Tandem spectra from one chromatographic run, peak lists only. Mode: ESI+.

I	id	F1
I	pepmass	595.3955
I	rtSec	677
# mass	rel_int
525.563	100
592.783	85
587.698	81
494.817	79
331.358	78
157.182	76
492.801	76
593.704	76
343.407	75
327.319	74
227.075	71
593.814	71
372.346	67
392.120	67
209.218	64
237.103	64
215.201	61
555.769	61
592.844	61
255.291	60
346.000	60
363.138	60
591.812	60
547.571	58
563.098	58
190.230	57
235.253	57
493.809	57
248.282	56
340.386	56
534.882	56
203.234	54
528.568	54
592.718	54
$$$$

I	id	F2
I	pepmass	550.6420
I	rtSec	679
# mass	rel_int
481.520	100
351.347	52
548.744	44
159.078	40
278.261	40
518.623	40
541.159	38
548.148	37
237.275	34
530.848	34
301.340	33
494.728	33
510.835	33
215.230	32
329.366	32
108.136	31
226.218	30
162.142	30
201.174	30
275.341	29
305.374	29
539.960	29
548.575	29
482.504	28
507.613	27
521.854	27
482.784	26
547.668	26
290.336	26
$$$$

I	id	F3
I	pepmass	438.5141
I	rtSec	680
# mass	rel_int
386.386	100
355.344	96
435.481	84
338.672	80
373.343	80
172.211	77
279.290	77
305.327	77
301.156	75
436.478	73
197.149	68
301.359	68
301.121	66
357.346	66
371.342	66
$$$$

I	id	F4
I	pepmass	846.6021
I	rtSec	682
# mass	rel_int
618.691	100
619.695	36
535.549	10
395.450	8
844.007	7
619.597	7
227.073	7
560.573	7
620.697	7
517.518	6
559.558	6
536.540	6
491.529	6
587.569	6
363.372	6
246.232	5
232.257	5
494.820	5
220.237	5
843.015	5
396.469	5
210.258	5
507.445	5
518.517	4
450.493	4
364.358	4
490.540	4
496.867	4
564.570	4
484.594	4
845.017	4
625.817	4
495.551	4
537.512	4
621.762	3
269.287	3
$$$$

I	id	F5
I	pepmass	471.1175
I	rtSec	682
# mass	rel_int
469.569	100
172.204	32
266.106	26
116.113	26
469.487	16
468.682	13
159.054	12
259.249	11
469.344	11
267.090	10
266.085	10
173.159	9
286.182	9
405.331	9
386.877	9
397.358	8
426.678	8
468.346	8
174.196	8
201.053	8
271.119	8
468.531	8
227.058	8
381.424	8
130.071	8
454.726	8
$$$$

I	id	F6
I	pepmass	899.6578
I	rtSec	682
# mass	rel_int
278.247	100
417.416	71
385.433	39
593.582	39
495.818	36
494.819	32
591.559	31
592.567	28
898.136	25
279.242	22
386.434	22
280.237	21
508.849	21
887.030	20
520.520	19
227.072	18
594.582	17
897.110	16
264.278	15
455.542	15
898.013	15
280.294	14
263.294	13
609.587	13
159.047	13
394.424	13
210.265	13
671.787	13
388.456	12
421.472	12
871.982	12
277.095	11
591.674	11
673.774	11
898.070	11
163.077	11
$$$$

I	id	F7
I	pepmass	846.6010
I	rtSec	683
# mass	rel_int
618.688	100
619.692	32
559.562	10
535.544	10
227.069	10
492.543	8
210.253	8
620.702	8
246.226	8
350.384	8
619.611	8
364.362	8
441.525	8
459.448	7
246.265	7
620.610	7
843.947	6
165.111	6
236.206	6
844.120	6
475.509	6
611.055	6
777.936	6
349.428	5
844.585	5
524.617	5
843.223	5
395.452	5
411.480	5
618.105	5
843.089	5
167.158	5
491.523	5
843.857	5
217.224	5
315.298	5
$$$$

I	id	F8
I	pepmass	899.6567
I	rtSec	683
# mass	rel_int
278.245	100
385.429	68
417.416	54
593.580	29
671.776	24
672.770	23
461.481	20
591.561	20
279.249	19
496.827	19
494.818	19
594.587	19
520.509	18
387.428	18
455.510	17
353.076	17
592.567	16
673.783	16
418.428	16
898.108	16
280.254	15
295.275	15
247.257	15
263.290	15
246.258	13
606.596	13
266.097	13
626.608	13
386.435	13
495.835	13
455.546	12
297.269	11
364.105	11
395.116	11
578.595	11
258.257	10
$$$$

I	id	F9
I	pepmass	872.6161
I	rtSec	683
# mass	rel_int
618.689	100
619.689	45
567.180	32
441.525	23
210.259	21
266.096	20
455.536	18
227.066	17
620.702	15
491.525	14
871.038	12
395.462	11
668.676	11
363.382	11
246.254	10
494.813	10
141.126	9
456.550	9
843.916	9
301.112	9
633.822	9
168.183	9
246.226	9
386.395	9
559.544	9
577.609	9
845.021	9
544.807	8
798.995	8
869.952	8
202.220	8
217.221	8
236.216	8
617.655	8
600.652	8
622.699	8
$$$$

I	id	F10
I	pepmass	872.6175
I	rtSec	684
# mass	rel_int
618.691	100
619.697	21
395.450	16
227.070	15
455.553	13
364.357	10
442.526	10
620.703	10
312.096	8
870.013	7
210.258	7
505.583	6
264.256	6
870.070	6
494.818	6
441.522	6
438.711	5
492.537	5
250.266	5
567.172	5
363.378	5
246.245	5
593.566	5
420.489	5
456.545	5
870.132	5
266.100	4
268.287	4
248.790	4
537.539	4
491.525	4
508.857	4
637.809	4
431.140	4
457.522	4
827.063	4
$$$$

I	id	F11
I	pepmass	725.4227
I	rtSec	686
# mass	rel_int
535.522	100
723.730	43
536.530	42
723.820	32
537.527	31
685.750	27
722.860	24
534.513	16
217.211	13
507.514	13
689.819	11
227.100	10
349.377	10
587.740	10
641.656	10
655.822	9
723.583	9
167.218	9
181.075	9
256.194	9
383.393	8
723.020	8
389.126	8
467.496	8
561.578	8
618.763	8
662.899	8
278.238	8
545.496	8
697.749	8
$$$$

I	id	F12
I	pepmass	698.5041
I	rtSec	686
# mass	rel_int
227.059	100
567.153	36
303.331	32
159.036	27
696.825	27
695.851	25
363.097	24
670.578	21
695.749	20
431.202	19
583.515	19
471.538	19
483.958	16
696.978	16
147.186	16
677.426	16
431.121	15
289.299	15
150.198	15
339.352	14
388.452	14
396.401	14
428.039	14
567.217	14
373.451	14
107.138	14
185.979	14
275.298	14
400.948	14
442.423	14
629.762	14
$$$$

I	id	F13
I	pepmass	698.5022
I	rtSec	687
# mass	rel_int
227.050	100
499.121	54
695.822	52
696.785	44
363.085	43
695.782	40
227.097	39
315.341	38
696.964	38
691.366	37
567.142	36
431.108	34
159.032	33
173.151	31
630.356	31
465.841	30
122.151	26
629.805	26
324.219	26
655.864	26
288.273	25
381.371	25
347.058	25
694.987	25
352.406	24
391.439	24
177.199	24
404.430	24
565.396	24
695.898	24
615.548	23
629.632	23
655.824	23
$$$$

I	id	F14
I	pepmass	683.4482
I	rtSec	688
# mass	rel_int
681.801	100
227.048	80
419.401	63
679.819	53
681.937	48
681.704	45
431.099	42
150.194	40
279.224	39
266.075	35
260.242	34
277.298	33
407.349	33
220.261	32
241.011	32
370.411	32
620.855	32
131.145	31
244.042	31
429.419	31
612.706	31
625.992	31
394.994	31
619.809	31
108.016	30
363.083	30
511.613	30
680.999	30
243.287	29
249.242	29
257.221	29
267.229	29
358.366	29
537.484	29
546.978	29
679.748	29
$$$$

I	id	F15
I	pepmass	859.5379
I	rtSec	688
# mass	rel_int
559.515	100
441.490	70
633.589	58
227.049	54
560.513	53
634.573	47
587.520	40
535.481	32
857.877	29
625.729	28
720.171	26
516.092	26
552.577	24
344.671	24
495.784	22
503.455	22
285.325	22
469.537	21
651.627	21
159.037	20
423.969	20
443.476	20
561.531	20
602.670	20
295.094	20
163.140	20
219.026	19
452.741	19
633.708	19
337.297	19
549.496	19
703.165	19
355.333	18
363.085	18
417.341	18
468.499	18
$$$$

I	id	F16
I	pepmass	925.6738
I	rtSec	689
# mass	rel_int
278.225	100
417.383	77
385.396	51
671.714	40
494.778	29
279.224	23
295.258	20
418.385	19
672.721	17
419.395	16
386.403	14
264.258	11
280.224	10
263.272	10
495.778	10
246.236	9
922.010	8
244.220	7
439.369	7
673.719	7
387.394	6
532.544	6
420.386	5
417.443	5
227.049	5
922.998	5
297.242	4
923.947	4
924.032	4
601.544	4
247.240	4
282.245	3
385.455	3
261.260	3
218.186	3
508.793	3
$$$$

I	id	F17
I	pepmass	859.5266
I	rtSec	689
# mass	rel_int
441.490	100
560.514	97
633.576	62
559.505	56
442.487	53
489.406	42
793.892	39
227.046	37
531.469	33
159.030	31
448.092	31
587.527	28
455.523	27
537.536	27
788.843	26
512.590	25
534.475	24
613.708	24
214.228	24
588.547	24
431.081	23
452.709	23
606.773	22
625.713	22
635.165	22
652.185	22
244.280	21
278.226	21
371.350	21
653.646	21
305.374	21
856.026	21
244.056	20
438.686	20
442.124	20
494.795	20
$$$$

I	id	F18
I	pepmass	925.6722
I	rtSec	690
# mass	rel_int
278.222	100
417.381	67
385.393	59
671.716	31
279.222	26
494.777	26
418.388	19
295.255	15
672.720	14
386.400	14
419.385	13
495.779	13
280.224	11
673.704	10
263.272	10
387.396	8
924.024	5
420.383	5
264.255	5
922.408	5
281.225	4
246.236	4
155.171	4
227.049	4
923.004	4
439.376	4
296.258	3
417.477	3
232.209	3
496.814	3
923.934	3
151.120	3
245.212	3
363.085	3
923.406	3
924.070	3
$$$$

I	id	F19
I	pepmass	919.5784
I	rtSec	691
# mass	rel_int
278.223	100
417.384	73
385.396	36
693.712	18
671.712	15
279.226	12
264.259	12
439.378	11
641.542	11
916.972	10
227.049	10
280.232	10
220.213	10
419.393	9
494.779	9
593.503	9
788.163	9
917.920	9
591.526	8
495.777	8
917.079	8
418.378	8
511.168	8
903.909	8
159.030	8
428.258	8
441.372	8
519.456	8
694.711	8
217.205	7
499.130	7
917.980	7
632.707	7
654.397	7
497.805	7
567.120	7
$$$$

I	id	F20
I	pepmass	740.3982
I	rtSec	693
# mass	rel_int
619.424	100
559.389	42
620.425	36
560.393	16
587.391	13
621.430	11
588.394	5
561.395	4
459.310	3
227.003	2
486.304	2
655.654	2
589.408	2
$$$$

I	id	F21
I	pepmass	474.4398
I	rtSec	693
# mass	rel_int
472.431	100
172.156	56
472.358	56
471.420	50
271.036	48
471.480	45
269.062	45
472.547	43
472.204	42
116.075	37
135.038	37
149.054	37
241.978	34
337.006	34
472.741	34
441.358	33
387.261	32
471.207	32
184.928	31
275.220	31
343.296	31
472.477	31
173.159	30
315.211	30
273.101	30
371.325	30
432.425	30
421.327	29
357.688	28
437.334	28
117.080	27
459.400	27
433.440	27
393.295	26
$$$$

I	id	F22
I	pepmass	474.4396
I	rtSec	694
# mass	rel_int
472.215	100
471.201	61
471.365	52
172.153	36
271.035	29
474.444	29
472.477	25
111.137	24
342.763	24
472.442	24
172.180	24
116.078	23
272.074	22
431.488	21
220.222	21
287.088	21
227.003	20
431.520	20
214.036	19
371.249	19
263.221	19
323.146	19
471.856	19
134.049	18
253.306	18
272.251	18
172.070	18
310.275	18
408.031	18
431.443	18
$$$$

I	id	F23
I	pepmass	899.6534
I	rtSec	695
# mass	rel_int
365.395	100
606.410	64
417.294	62
366.408	56
278.163	53
897.716	47
280.168	45
625.390	45
515.257	39
385.301	38
618.493	37
520.353	35
532.474	32
494.674	30
227.007	28
635.427	27
363.014	27
279.172	25
609.403	25
565.361	25
899.658	25
608.411	24
624.389	24
531.359	24
618.541	24
895.920	23
295.199	22
476.327	22
133.092	22
762.087	22
380.006	22
587.401	22
587.575	21
493.373	20
653.439	20
671.556	20
$$$$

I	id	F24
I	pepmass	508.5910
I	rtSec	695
# mass	rel_int
441.384	100
469.427	89
471.201	88
179.156	54
371.250	54
437.346	52
438.361	52
442.395	52
237.046	49
470.332	49
199.086	43
441.343	43
123.131	42
214.164	42
425.254	42
262.282	41
442.343	41
462.476	41
506.286	41
506.868	41
444.425	40
467.468	40
347.349	39
505.521	39
226.996	38
440.257	38
467.499	38
470.441	38
189.026	36
505.655	36
506.581	36
191.179	35
315.223	35
403.314	35
463.359	35
506.613	35
$$$$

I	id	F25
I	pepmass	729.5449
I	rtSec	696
# mass	rel_int
727.782	100
297.335	82
319.322	47
167.212	45
248.255	37
727.866	34
698.795	30
699.291	28
227.050	24
306.260	24
298.338	24
505.574	24
377.398	21
365.359	20
726.829	17
727.710	17
311.273	16
247.273	14
133.050	13
150.192	13
499.600	13
562.625	13
487.552	12
727.985	12
526.364	12
252.980	11
320.328	11
122.148	11
495.487	11
273.096	11
321.997	11
525.050	11
539.631	11
159.031	11
325.363	11
297.928	11
$$$$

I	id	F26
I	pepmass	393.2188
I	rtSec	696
# mass	rel_int
391.438	100
193.185	93
224.070	93
391.373	77
391.335	64
227.048	61
281.299	61
129.007	58
159.031	58
210.044	57
184.201	55
351.305	54
191.108	52
391.298	48
$$$$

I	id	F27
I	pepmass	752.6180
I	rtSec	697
# mass	rel_int
709.687	100
711.691	69
710.692	46
712.699	35
447.542	27
750.810	15
713.680	13
448.530	12
297.327	11
227.049	10
749.812	9
653.605	9
750.855	9
749.746	9
695.650	8
693.640	8
181.146	7
671.302	7
617.008	7
137.153	7
331.330	7
483.572	7
288.361	7
494.792	7
298.339	6
333.311	6
324.269	6
244.284	6
393.398	6
408.088	6
699.247	6
732.305	6
142.891	6
628.384	6
667.791	6
694.670	6
$$$$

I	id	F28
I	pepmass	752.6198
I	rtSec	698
# mass	rel_int
709.708	100
711.712	43
710.712	34
297.342	18
712.720	16
494.800	7
749.793	7
227.060	6
159.036	6
750.946	6
750.876	5
613.763	5
749.856	5
693.670	5
714.736	4
269.297	4
258.280	4
750.331	4
257.289	4
337.278	4
448.111	4
273.292	4
525.440	4
695.658	4
270.091	4
447.507	4
665.833	4
244.055	4
682.271	4
713.341	4
514.789	3
298.346	3
399.404	3
407.317	3
$$$$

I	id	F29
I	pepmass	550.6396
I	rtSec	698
# mass	rel_int
481.480	100
548.666	80
548.675	79
548.855	71
482.486	61
464.745	60
263.322	56
503.477	51
88.872	46
214.220	46
395.900	46
431.674	46
485.216	45
150.197	43
266.083	42
422.463	42
209.142	41
277.287	41
261.253	38
380.105	38
488.465	38
492.791	38
289.317	38
363.098	38
483.587	38
548.633	38
269.241	37
271.233	37
519.590	37
534.726	37
547.765	37
464.829	36
483.504	36
$$$$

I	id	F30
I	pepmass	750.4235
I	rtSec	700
# mass	rel_int
709.743	100
711.740	63
710.745	56
712.744	27
297.359	9
713.746	5
695.697	3
710.853	3
227.067	3
693.697	3
448.129	3
653.640	3
729.746	3
494.820	2
747.960	2
748.819	2
694.700	2
748.911	2
746.890	2
712.485	2
714.261	2
332.388	2
$$$$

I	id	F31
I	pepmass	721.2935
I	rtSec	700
# mass	rel_int
640.602	100
677.590	100
718.887	95
719.177	94
561.456	90
518.494	74
227.065	69
364.105	67
564.463	65
585.533	62
679.574	62
450.170	60
678.601	59
562.464	56
719.775	53
563.459	50
676.591	50
576.483	48
620.599	48
131.155	47
541.488	44
683.858	44
718.661	44
516.151	43
619.587	43
189.103	42
678.135	42
475.482	41
559.577	41
573.741	41
657.591	41
671.700	41
91.022	40
685.678	40
297.357	40
517.502	40
$$$$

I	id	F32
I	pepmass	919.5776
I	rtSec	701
# mass	rel_int
217.217	100
417.416	66
278.246	54
583.512	52
643.575	47
556.512	41
227.065	39
644.571	39
918.016	34
385.430	33
584.528	32
625.543	28
626.541	25
557.521	24
639.572	21
439.410	20
540.523	19
635.619	19
159.045	19
363.146	19
600.555	19
521.489	18
671.765	18
642.598	18
507.538	18
491.501	17
693.779	16
494.831	16
599.541	16
539.478	16
645.568	16
279.295	16
550.543	16
720.199	16
522.488	15
903.982	15
$$$$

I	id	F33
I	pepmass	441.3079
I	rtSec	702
# mass	rel_int
439.461	100
371.358	72
438.737	51
438.464	45
438.505	38
227.075	36
439.510	36
303.145	34
358.337	31
437.123	28
111.140	28
419.465	28
439.030	27
360.000	26
199.170	26
299.308	26
373.420	26
439.729	20
$$$$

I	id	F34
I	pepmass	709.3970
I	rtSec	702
# mass	rel_int
619.609	100
620.613	72
559.554	51
560.559	42
621.608	36
588.565	19
622.632	13
561.556	13
301.123	13
551.619	12
473.475	11
705.848	11
491.508	10
122.158	10
206.204	10
273.337	10
159.049	10
245.233	10
587.573	10
233.270	9
472.466	9
457.485	9
705.891	9
252.260	9
531.524	9
551.697	9
496.516	8
575.806	8
371.400	8
670.698	8
177.201	8
303.124	8
494.833	8
295.095	8
353.891	8
646.209	8
$$$$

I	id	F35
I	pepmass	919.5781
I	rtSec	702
# mass	rel_int
556.514	100
278.248	72
643.571	66
385.431	65
583.516	51
644.567	48
625.546	40
521.486	35
626.549	35
557.515	35
417.415	34
555.513	34
584.516	28
539.499	28
671.769	27
217.217	22
227.068	21
693.767	20
599.556	20
295.277	19
246.250	16
624.530	16
522.491	16
904.985	15
622.604	15
578.584	14
600.560	13
817.945	13
645.571	13
694.764	13
632.603	13
383.415	12
477.522	12
903.995	12
597.531	11
579.594	11
$$$$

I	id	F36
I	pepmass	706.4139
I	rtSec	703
# mass	rel_int
619.610	100
559.556	59
620.608	58
560.557	18
561.551	15
621.616	14
587.564	12
227.067	11
159.045	10
495.529	10
473.480	9
431.136	9
704.907	8
197.178	7
439.383	7
248.281	7
266.096	7
703.876	7
597.796	7
573.721	6
437.152	6
163.140	6
266.264	6
587.419	6
163.206	6
301.136	6
459.447	6
529.535	6
542.495	6
520.535	5
567.722	5
589.524	5
696.246	5
229.077	5
459.476	5
639.819	5
$$$$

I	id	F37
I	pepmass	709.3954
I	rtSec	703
# mass	rel_int
619.608	100
559.557	94
620.609	69
560.558	29
588.573	20
707.798	16
380.106	15
486.486	14
621.633	14
587.579	13
707.874	12
335.344	11
495.525	10
559.746	10
253.314	10
622.608	10
706.882	10
671.884	9
701.243	9
439.377	9
589.562	9
115.117	9
474.271	9
235.118	9
458.500	9
519.509	9
573.707	9
513.494	8
559.629	8
658.729	8
155.150	8
227.066	8
117.158	8
291.303	8
451.492	8
153.176	8
$$$$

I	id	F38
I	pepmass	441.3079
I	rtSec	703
# mass	rel_int
438.720	100
439.463	55
372.367	44
438.471	38
315.312	31
439.732	30
353.303	29
183.160	24
439.681	22
306.136	21
371.346	21
262.266	20
139.145	20
261.268	20
227.066	19
439.526	17
372.342	15
$$$$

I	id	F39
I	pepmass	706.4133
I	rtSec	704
# mass	rel_int
619.613	100
559.553	62
620.613	55
227.064	34
159.045	25
587.563	25
431.133	24
560.561	21
263.314	20
621.612	20
704.886	19
703.877	18
551.609	16
588.795	15
664.815	14
295.095	13
228.060	13
561.550	13
316.372	12
511.620	11
532.617	11
203.206	11
437.368	11
251.253	11
323.391	11
432.467	11
165.088	10
228.090	10
503.492	10
588.578	10
218.212	10
321.294	10
619.846	10
447.497	10
685.872	10
293.327	10
$$$$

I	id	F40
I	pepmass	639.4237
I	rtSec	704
# mass	rel_int
637.804	100
637.694	82
227.064	80
637.845	78
637.615	63
159.199	60
233.237	56
637.860	55
569.596	50
207.211	50
281.317	50
385.432	50
199.198	49
245.744	49
562.296	49
309.355	48
580.754	48
219.036	47
567.650	47
543.492	46
138.184	44
423.464	44
603.839	44
517.479	43
593.735	43
594.778	43
229.083	42
281.133	42
395.395	42
434.505	42
481.506	42
510.815	42
553.549	42
607.718	42
637.739	42
282.325	41
$$$$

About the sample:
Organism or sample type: Cyanobacteria
Acquired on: maXis
Preparation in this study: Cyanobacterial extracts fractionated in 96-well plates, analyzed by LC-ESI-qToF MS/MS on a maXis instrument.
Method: LC-ESI-qToF MS/MS, maXis
Title: Cyanobacteria
MassIVE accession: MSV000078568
